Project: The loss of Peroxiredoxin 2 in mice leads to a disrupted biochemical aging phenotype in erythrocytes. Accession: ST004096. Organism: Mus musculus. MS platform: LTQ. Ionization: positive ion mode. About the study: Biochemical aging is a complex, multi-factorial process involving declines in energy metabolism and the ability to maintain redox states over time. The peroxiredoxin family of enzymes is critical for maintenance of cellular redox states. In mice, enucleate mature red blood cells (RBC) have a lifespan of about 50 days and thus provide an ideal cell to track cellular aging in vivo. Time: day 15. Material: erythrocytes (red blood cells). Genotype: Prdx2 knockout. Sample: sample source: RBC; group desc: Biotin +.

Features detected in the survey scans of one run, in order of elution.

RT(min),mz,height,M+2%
6.30,174.1,7.4e4,-
6.30,401.4,6.7e4,-
6.30,426.0,6.4e4,-
6.30,237.2,2.6e4,-
6.30,264.2,2.0e4,-
6.30,319.7,2.0e4,-
6.30,311.9,1.7e4,-
6.30,321.7,1.7e4,-
6.31,298.0,3.3e4,-
6.31,318.8,2.8e4,-
6.31,281.1,2.4e4,-
6.31,275.1,2.3e4,-
6.31,418.3,1.7e4,-
6.31,370.7,1.6e4,-
6.31,375.2,1.4e4,-
6.31,546.1,1.3e4,-
6.32,317.8,2.2e4,-
6.32,333.1,1.1e4,-
6.32,192.0,4.4e4,-
6.32,188.0,3.9e4,-
6.32,329.3,3.8e4,-
6.32,385.3,3.3e4,-
6.32,288.1,2.5e4,-
6.32,230.1,2.0e4,-
6.32,327.1,1.7e4,-
6.32,381.2,1.0e4,-
6.33,148.2,4.2e4,-
6.33,330.1,3.2e4,-
6.33,267.1,2.7e4,-
6.33,243.1,2.5e4,-
6.33,408.4,2.5e4,-
6.33,339.2,1.9e4,-
6.33,382.2,1.5e4,-
6.34,114.2,6.2e4,-
6.34,246.0,5.4e4,-
6.34,229.1,4.6e4,-
6.34,295.9,3.4e4,-
6.34,233.2,3.2e4,-
6.34,214.1,2.9e4,-
6.34,215.1,2.7e4,-
6.34,146.1,2.2e4,-
6.34,309.9,2.2e4,-
6.34,372.7,1.7e4,-
6.34,364.8,1.2e4,-
6.34,406.4,9.7e3,-
6.34,171.2,5.9e4,-
6.34,384.6,2.3e4,-
6.34,248.1,2.0e4,-
6.34,367.3,1.7e4,-
6.34,363.8,1.7e4,-
6.34,440.3,1.5e4,-
6.34,340.0,1.4e4,-
6.34,496.4,1.2e4,-
6.35,295.0,4.1e4,-
6.35,213.0,4.0e4,-
6.35,220.0,3.9e4,-
6.35,255.1,2.7e4,-
6.35,526.2,2.7e4,-
6.35,347.8,1.6e4,-
6.35,331.0,1.6e4,-
6.35,321.1,1.1e4,-
6.35,380.1,1.0e4,-
6.36,170.1,4.8e4,-
6.36,309.0,3.9e4,-
6.36,273.1,2.6e4,-
6.36,404.4,2.1e4,-
6.36,370.5,2.0e4,-
6.36,419.9,2.0e4,-
6.36,316.1,1.9e4,-
6.36,291.1,1.8e4,-
6.36,352.2,1.2e4,-
6.36,346.0,9.9e3,-
6.36,225.0,3.2e4,-
6.36,323.2,2.7e4,-
6.36,240.0,2.5e4,-
6.36,257.1,2.5e4,-
6.36,160.1,2.4e4,-
6.36,318.0,2.0e4,-
6.36,140.2,1.7e4,-
6.36,263.1,1.6e4,-
6.36,469.0,9.7e3,-
6.37,210.9,4.8e4,-
6.37,299.0,2.9e4,-
6.37,231.1,2.8e4,-
6.37,244.1,2.5e4,-
6.37,254.0,2.4e4,-
6.37,132.1,2.1e4,-
6.37,353.0,1.9e4,-
6.37,357.2,1.5e4,-
6.37,341.9,1.3e4,-
6.37,360.8,1.2e4,-
6.37,377.6,1.1e4,-
6.37,443.9,1.0e4,-
6.38,336.2,5.1e4,-
6.38,183.1,4.7e4,-
6.38,262.0,3.9e4,-
6.38,228.1,3.0e4,-
6.38,221.2,2.8e4,-
6.38,286.0,2.7e4,-
6.38,236.0,2.6e4,-
